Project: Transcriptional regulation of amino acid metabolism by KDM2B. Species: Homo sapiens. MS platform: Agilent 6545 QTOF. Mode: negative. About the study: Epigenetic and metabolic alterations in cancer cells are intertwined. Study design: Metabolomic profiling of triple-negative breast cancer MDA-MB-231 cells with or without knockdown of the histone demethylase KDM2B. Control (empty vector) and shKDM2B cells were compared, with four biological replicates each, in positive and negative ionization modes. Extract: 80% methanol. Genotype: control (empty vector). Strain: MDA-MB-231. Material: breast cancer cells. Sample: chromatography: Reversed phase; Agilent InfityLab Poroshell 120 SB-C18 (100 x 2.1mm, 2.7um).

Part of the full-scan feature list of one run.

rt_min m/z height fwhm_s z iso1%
2.55 196.0723 1.9e5 4 - -
2.55 174.0224 1.0e5 4 - -
2.55 263.0709 5.8e4 5 - -
2.56 146.0447 1.4e5 5 - -
2.57 485.1017 2.6e5 4 1 18
2.57 293.0817 8.3e4 9 1 11
2.60 305.0455 2.1e5 6 - -
2.60 290.0887 1.1e5 5 1 12
2.62 102.9554 1.9e5 7 - -
2.62 506.1554 1.5e5 4 1 22
2.62 193.8147 6.5e4 8 - -
2.62 237.0879 4.6e4 2 - -
2.63 178.9996 1.5e5 99 - -
2.64 133.0495 3.0e5 4 - -
2.64 201.8016 1.2e5 9 - -
2.64 359.0924 1.0e5 5 1 15
2.64 207.8362 8.0e4 5 - -
2.64 174.0445 7.9e4 31 - -
2.64 188.0244 3.6e4 38 - -
2.64 219.0314 3.6e4 5 - -
2.65 173.0059 5.8e4 9 - -
2.65 223.8485 4.9e4 7 1 13
2.65 215.8859 3.7e4 8 - -
2.66 221.8511 4.9e4 7 - -
2.67 158.0133 1.3e5 101 - -
2.68 174.9552 3.3e5 9 - -
2.68 98.0234 2.7e5 6 - -
2.68 277.0861 2.7e5 4 1 11
2.68 364.1193 1.2e5 4 1 16
2.68 205.8392 8.1e4 8 - -
2.68 164.9264 7.8e4 8 - -
2.68 213.8886 5.9e4 8 - -
2.69 160.0241 9.9e4 6 - -
2.69 273.0726 4.5e4 4 - -
2.70 202.1078 1.2e5 7 - -
2.71 568.1399 6.1e4 5 1 23
2.71 219.0093 3.7e4 8 - -
2.71 337.0447 1.5e5 4 - -
2.71 190.0009 1.0e5 61 - -
2.72 317.0988 3.5e5 4 1 12
2.72 683.1676 1.0e5 5 1 30
2.72 286.0508 1.0e5 4 - -
2.72 469.1066 3.7e4 4 - -
2.73 272.0888 5.8e4 4 - -
2.73 468.0675 3.9e4 6 - -
2.74 414.0740 2.5e5 4 1 15
2.74 476.0763 2.2e5 5 - -
2.74 306.0766 1.8e5 6 1 9
2.74 436.0565 1.5e5 5 1 15
2.74 779.1870 1.3e5 4 1 36
2.74 556.0409 1.2e5 4 1 17
2.74 482.1458 7.9e4 6 1 19
2.74 376.0828 4.4e4 4 - -
2.74 441.0937 4.3e4 4 - -
2.74 498.0580 3.9e4 5 - -
2.75 462.0501 4.7e4 5 1 26
2.75 432.0166 4.3e4 5 - -
2.75 404.0941 3.7e4 4 - -
2.76 259.1301 2.6e5 4 1 11
2.76 415.2309 3.9e4 4 - -
2.77 479.0922 1.8e5 4 1 21
2.78 162.9852 6.6e4 3 - -
2.79 184.0605 1.4e5 4 - -
2.80 235.0719 4.1e4 3 - -
2.82 92.9266 9.3e4 35 - -
2.82 102.0182 7.8e4 9 - -
2.82 545.1687 3.6e4 6 1 31
2.85 201.1235 2.6e5 4 - -
2.86 219.0770 2.1e5 4 1 11
2.87 147.0096 1.2e5 6 - -
2.87 328.1167 1.2e5 8 1 13
2.89 302.0520 8.5e4 8 - -
2.89 356.0688 6.4e4 5 - -
2.90 129.0545 1.3e5 38 - -
2.90 144.0654 2.7e5 4 - -
2.90 163.0049 5.6e4 11 - -
2.91 506.1560 1.3e5 5 - -
2.91 322.8649 4.9e4 5 - -
2.91 324.8617 4.3e4 5 - -
2.91 215.8859 4.1e4 47 - -
2.92 207.8361 8.1e4 14 - -
2.92 213.8886 5.6e4 59 - -
2.94 205.0130 4.2e4 3 - -
2.95 302.0658 8.7e4 3 - -
2.96 335.0611 3.5e5 4 1 13
2.96 313.0792 2.4e5 4 - -
2.96 343.0895 1.8e5 4 1 14
2.96 365.0501 1.6e5 4 1 10
2.96 571.1315 1.3e5 3 1 18
2.96 298.0699 1.2e5 5 - -
2.96 325.0320 1.0e5 5 1 11
2.96 330.0698 9.0e4 4 - -
2.96 413.0042 6.6e4 4 1 15
2.96 557.1369 5.3e4 3 - -
2.96 85.0281 4.6e4 8 - -
2.96 357.1054 4.6e4 4 - -
2.96 397.0319 4.1e4 5 - -
2.96 411.9957 3.9e4 4 - -
2.97 318.0609 2.9e5 4 1 11
2.97 194.0347 1.2e5 41 - -
2.97 550.1653 7.7e4 3 1 23
2.97 586.1418 5.4e4 3 - -
2.97 596.1711 5.1e4 3 1 26
2.99 328.0896 2.7e5 4 1 12
2.99 360.0723 2.3e5 4 1 14
2.99 507.1398 1.1e5 5 1 23
2.99 350.0718 6.5e4 4 - -
2.99 358.1002 4.5e4 4 - -
3.01 667.1729 1.5e5 7 1 31
3.01 146.9373 1.4e5 19 - -
3.01 376.0668 5.5e4 4 - -
3.01 205.0516 4.5e4 7 - -
3.01 285.0320 4.0e4 4 - -
3.02 249.0550 2.9e5 4 - -
3.02 180.8988 8.4e4 62 - -
3.02 335.0680 6.9e4 3 - -
3.04 245.1142 8.6e4 5 1 13
3.04 187.1081 8.3e4 4 - -
3.04 449.1053 5.4e4 5 1 21
3.04 489.1295 4.5e4 4 1 23
3.04 249.9924 4.3e4 5 - -
3.05 114.0546 2.2e5 5 - -
3.05 160.0606 1.7e5 4 - -
3.05 352.8750 1.4e5 6 1 7
3.05 316.8981 1.1e5 5 1 8
3.05 260.0208 8.5e4 5 1 14
3.05 224.0228 6.0e4 4 - -
3.05 228.0099 5.0e4 5 - -
3.05 356.8695 5.0e4 5 1 10
3.08 163.0049 5.5e4 7 - -
3.08 247.0391 4.8e4 5 - -
3.08 294.1100 4.1e4 4 - -
3.08 225.8971 3.6e4 57 - -
3.10 396.0638 1.7e5 4 1 19
3.10 382.0693 7.7e4 4 1 15
3.11 540.1508 1.7e5 5 1 22
3.11 295.0966 1.2e5 4 1 14
3.12 373.0996 1.5e5 4 1 12
3.12 222.0436 1.4e5 4 - -
3.12 202.1078 9.4e4 5 - -
3.12 428.2158 4.1e4 4 1 20
3.13 251.1039 1.4e5 4 - -
3.16 309.1132 1.7e5 5 1 15
3.17 371.1938 3.8e4 5 1 19
3.18 205.8392 1.0e5 59 - -
3.18 418.0926 4.2e4 4 1 17
3.18 430.1407 3.7e4 6 1 23
3.19 207.8361 8.6e4 36 - -
3.19 449.1346 4.1e4 4 - -
3.20 193.8147 6.3e4 60 - -
3.20 127.0388 4.5e4 9 - -
3.21 201.8015 1.3e5 60 - -
3.22 142.0498 2.5e5 4 - -
3.22 467.0913 4.0e4 5 - -
3.23 328.0457 2.5e5 4 1 11
3.24 308.1258 3.1e5 4 1 17
3.24 130.0497 1.2e5 8 - -
3.26 477.1665 3.6e5 4 1 17
3.26 497.1034 2.1e5 4 1 19
3.26 306.0765 1.3e5 4 1 10
3.28 664.1194 2.5e5 6 1 25
3.29 326.1359 3.7e4 25 - -
3.30 507.1396 6.4e4 5 1 22
3.32 216.0869 3.1e5 4 1 11
3.33 266.0895 4.8e4 4 - -
3.33 281.1148 3.8e4 3 1 17
3.34 251.1039 1.5e5 4 - -
3.34 485.6164 6.0e4 5 2 57
3.36 180.0657 6.9e4 5 - -
3.37 113.9876 6.3e4 34 - -
3.38 202.1078 3.5e5 5 1 11
3.39 222.0401 1.2e5 4 - -
3.40 231.0443 1.8e5 4 1 9
3.41 295.0942 2.8e5 4 1 15
3.41 215.1395 1.1e5 4 - -
3.42 220.0282 8.9e4 4 - -
3.43 309.1110 2.7e5 8 1 13
3.43 316.1514 1.1e5 4 1 17
3.43 422.0882 3.8e4 4 1 21
3.44 477.1665 3.0e5 4 1 21
3.46 435.1186 3.6e4 3 1 15
3.47 183.0267 9.6e4 5 1 6
3.48 479.0922 1.0e5 5 1 21
3.48 330.1673 4.3e4 4 1 21
3.49 283.0758 5.3e4 4 - -
3.52 249.0549 1.2e5 4 1 9
3.52 365.1360 4.9e4 4 1 24
3.52 233.0965 4.7e4 4 - -
3.52 405.1089 4.5e4 4 - -
3.53 292.1309 2.0e5 4 1 16
3.53 567.9152 1.5e5 79 - -
3.53 625.1598 6.3e4 4 1 34
3.54 507.1397 2.0e5 4 1 22
3.54 160.8408 9.6e4 60 - -
3.54 571.1314 5.8e4 3 1 19
3.54 349.0267 5.8e4 9 - -
3.57 392.1133 2.9e5 4 1 15
3.57 381.1307 6.7e4 4 1 21
3.58 604.9055 4.6e4 74 - -
3.59 265.1195 1.7e5 4 1 14
3.59 230.5296 1.4e5 4 1 3
3.59 399.2000 6.4e4 4 1 18
3.61 306.0586 1.1e5 4 1 10
3.61 283.0687 9.3e4 3 - -
3.61 485.6165 3.5e4 3 2 37
3.62 178.0236 4.2e4 82 - -
3.62 164.0238 3.6e4 34 - -
3.63 378.0982 2.4e5 4 1 16
3.63 330.1310 8.0e4 5 1 13
3.63 479.1450 6.1e4 3 1 23
3.64 497.1023 4.2e4 4 1 24
3.64 191.0362 4.1e4 5 - -
3.65 520.1004 7.4e4 7 2 45
3.66 231.0443 3.5e5 4 1 10
3.66 185.0560 1.7e5 4 1 8
3.66 197.0558 9.1e4 4 1 14
3.67 258.1460 3.5e5 3 1 11
3.67 198.9358 1.8e5 74 - -
3.67 146.9374 1.5e5 18 - -
3.67 277.0864 5.1e4 4 - -
3.67 294.1231 3.8e4 4 - -
3.68 287.0342 1.2e5 4 - -
3.68 114.0546 7.6e4 2 - -
3.68 438.1520 5.3e4 4 1 18
3.68 316.8983 4.6e4 4 - -
3.68 219.0093 4.4e4 50 - -
3.69 190.0170 1.5e5 3 - -
3.69 417.1092 1.0e5 4 1 16
3.69 162.8380 9.8e4 60 - -
3.69 352.8749 5.0e4 4 1 8
3.70 112.0391 4.3e4 5 - -
3.71 223.8485 8.4e4 47 - -
3.72 190.9278 3.6e5 73 - -
3.72 202.1078 3.3e5 4 - -
3.72 235.9261 1.7e5 74 - -
3.72 229.8818 4.8e4 38 - -
3.72 166.0136 3.8e4 85 - -
3.73 165.0205 1.4e5 59 - -
3.73 221.8511 8.6e4 39 - -
3.73 329.0993 5.1e4 4 - -
3.73 177.8438 4.5e4 44 - -
3.73 196.0346 3.9e4 44 - -
3.75 207.9307 8.0e4 7 - -
3.75 233.0965 1.4e5 4 - -
3.75 358.1263 1.4e5 4 1 13
3.75 376.1186 7.9e4 4 1 16
3.75 179.8409 5.3e4 42 - -
3.76 140.9927 4.2e4 45 - -
3.78 481.1081 1.2e5 5 1 17
3.78 595.1505 5.3e4 4 1 22
3.79 369.1782 5.1e4 4 - -
3.79 309.1132 4.0e4 4 1 11
3.80 117.0543 3.5e5 4 - -
3.80 374.1567 3.8e4 3 - -
3.82 294.0299 2.1e5 5 1 13
3.82 161.0253 1.9e5 108 - -
3.82 262.0379 1.7e5 6 - -
3.82 429.0762 1.6e5 4 1 22
3.82 263.0343 1.2e5 7 1 22
3.82 261.0420 1.0e5 7 - -
3.82 318.0098 7.6e4 5 1 13
3.82 734.1245 7.4e4 5 1 39
3.82 196.0606 6.8e4 2 - -
3.82 413.1042 6.8e4 4 1 22
3.82 202.0376 6.8e4 6 - -
3.82 222.0301 6.8e4 5 - -
3.82 234.0256 6.7e4 7 - -
3.82 351.1336 6.4e4 4 1 25
3.82 299.9730 5.8e4 7 - -
3.82 212.0924 5.5e4 4 - -
3.82 474.0732 5.5e4 5 - -
3.82 419.0471 5.5e4 4 1 17
3.82 723.9787 4.4e4 5 1 34
3.82 268.0635 4.0e4 3 - -
3.82 187.0602 4.0e4 40 - -
3.82 149.0060 3.8e4 12 - -
3.83 219.0270 3.4e5 4 1 15
3.83 217.0346 2.2e5 5 - -
3.83 190.9974 1.8e5 3 - -
3.83 210.0766 1.6e5 4 - -
3.83 214.0716 1.5e5 4 - -
3.83 329.1504 1.5e5 4 1 17
3.83 180.0657 1.4e5 4 - -
3.83 190.0010 1.2e5 34 - -
3.83 146.0255 1.1e5 111 - -
3.83 203.0338 1.0e5 8 - -
3.83 174.0082 7.3e4 125 - -
3.83 200.0478 6.3e4 4 - -
3.83 188.0214 6.3e4 5 - -
3.83 189.0202 6.0e4 15 - -
3.83 135.0094 5.8e4 209 - -
3.83 235.0222 5.3e4 5 - -
3.83 216.0381 5.3e4 5 - -
3.83 160.0289 5.1e4 79 - -
3.83 248.0330 4.3e4 5 - -
3.83 100.0074 1.3e5 181 - -
3.83 492.2467 4.5e4 4 1 32
3.84 310.0020 1.8e5 7 1 12
3.84 291.1025 1.0e5 4 1 12
3.84 509.1387 8.9e4 4 1 18
3.84 259.0486 5.6e4 45 - -
3.84 437.0838 3.6e4 4 1 32
3.85 144.0339 1.3e5 72 - -
3.85 271.0478 7.3e4 162 - -
3.85 209.0278 6.3e4 4 - -
3.85 354.9999 4.2e4 7 1 14
3.86 244.1299 1.2e5 4 - -
3.86 328.1149 6.3e4 4 - -
3.86 127.0001 4.1e4 15 - -
3.86 665.1555 5.0e4 4 1 28
3.88 133.0302 1.0e5 241 - -
3.88 306.0764 7.6e4 8 - -
3.90 511.1115 5.4e4 4 1 26
3.91 235.0721 2.1e5 4 1 12
3.92 201.1236 3.6e4 4 - -
3.92 265.0829 2.8e5 4 1 14
3.93 102.9553 8.8e4 15 - -
3.93 330.1675 4.0e4 4 1 16
3.93 604.9056 3.9e4 71 - -
3.93 258.1460 3.8e4 4 - -
3.94 509.1388 9.8e4 4 1 16
3.94 225.8971 3.8e4 20 - -
3.97 205.8392 7.5e4 36 - -
3.99 247.1120 1.8e5 4 - -
4.00 221.8511 9.8e4 12 - -
4.00 213.8886 3.5e4 11 - -
4.04 287.0884 1.2e5 3 - -
4.04 331.1777 4.1e4 3 1 17
4.05 253.0963 4.6e4 4 - -
4.06 334.0782 5.5e4 4 - -
4.08 470.2262 4.6e4 4 1 22
4.08 587.2698 4.1e4 3 1 34
4.09 330.1672 6.3e4 4 - -
4.10 103.0386 7.9e4 6 - -
4.10 280.1073 7.7e4 3 - -
4.10 406.0928 6.3e4 7 - -
4.10 454.0913 5.8e4 5 1 16
4.10 394.1257 3.8e4 3 - -
4.11 293.1150 3.2e5 4 1 15
4.11 306.0765 2.0e5 5 - -
4.11 179.0341 1.1e5 8 - -
4.11 191.0363 4.5e4 10 - -
4.12 187.0602 6.7e4 13 - -
4.12 228.0506 3.5e4 3 - -
4.13 143.0701 1.8e5 5 - -
4.13 359.0924 8.3e4 4 1 17
4.14 173.0448 3.1e5 6 - -
4.14 317.0987 2.4e5 4 1 12
4.14 236.0926 7.1e4 8 - -
4.15 259.1303 1.5e5 4 - -
4.15 362.1012 9.8e4 6 1 17
4.16 206.0487 1.1e5 4 - -
4.16 266.1163 7.5e4 4 1 14
4.17 188.0921 1.2e5 4 - -
4.17 232.1550 6.0e4 4 - -
4.17 230.0126 1.5e5 4 - -
4.17 392.1134 3.6e4 5 1 12
4.18 441.1626 4.0e4 4 1 33
4.20 437.1684 2.6e5 4 1 20
4.20 231.0443 2.2e5 4 1 12
4.20 185.0562 1.2e5 4 - -
4.20 180.0326 9.7e4 4 - -
4.20 309.1095 9.0e4 4 1 13
4.20 197.0560 6.4e4 4 - -
4.21 258.1460 3.5e5 4 1 12
4.22 334.0780 5.3e4 4 - -
4.23 178.9996 6.6e4 53 - -
4.24 225.0878 1.4e5 4 1 11
4.25 144.0339 1.2e5 75 - -
4.25 447.2111 7.5e4 4 1 22
4.25 381.1306 4.3e4 4 1 19
4.27 450.1198 5.1e4 4 1 21
4.27 186.0764 3.9e4 4 - -
4.27 413.1142 3.8e4 4 1 18
4.29 249.0625 4.8e4 2 - -
4.30 355.0970 6.7e4 5 1 23
4.31 237.1009 1.2e5 3 - -
4.31 269.1121 4.6e4 3 - -
4.31 239.0977 4.4e4 4 - -
4.31 477.1662 3.8e4 3 - -
4.31 523.1685 3.5e4 4 1 35
4.32 343.0970 2.7e5 4 1 17
4.33 236.0926 1.9e5 4 - -
4.33 117.0179 1.2e5 63 - -
4.33 702.3680 5.4e4 4 1 35
4.33 231.0868 3.7e4 6 - -
4.34 193.0157 8.4e4 194 - -
4.34 207.9307 7.9e4 169 - -
4.34 248.0247 3.7e4 37 - -
4.35 158.0135 5.5e4 34 - -
4.36 481.1081 2.5e5 4 1 21
4.37 352.0643 7.8e4 4 1 17
4.38 221.0928 1.4e5 3 1 12
4.38 136.9085 3.8e4 39 - -
4.38 180.8988 8.3e4 39 - -
4.38 225.0614 4.1e4 305 - -
4.39 146.9373 1.7e5 37 - -
4.39 163.0410 1.1e5 213 - -
4.39 236.0595 1.0e5 3 - -
4.39 259.0485 5.3e4 15 - -
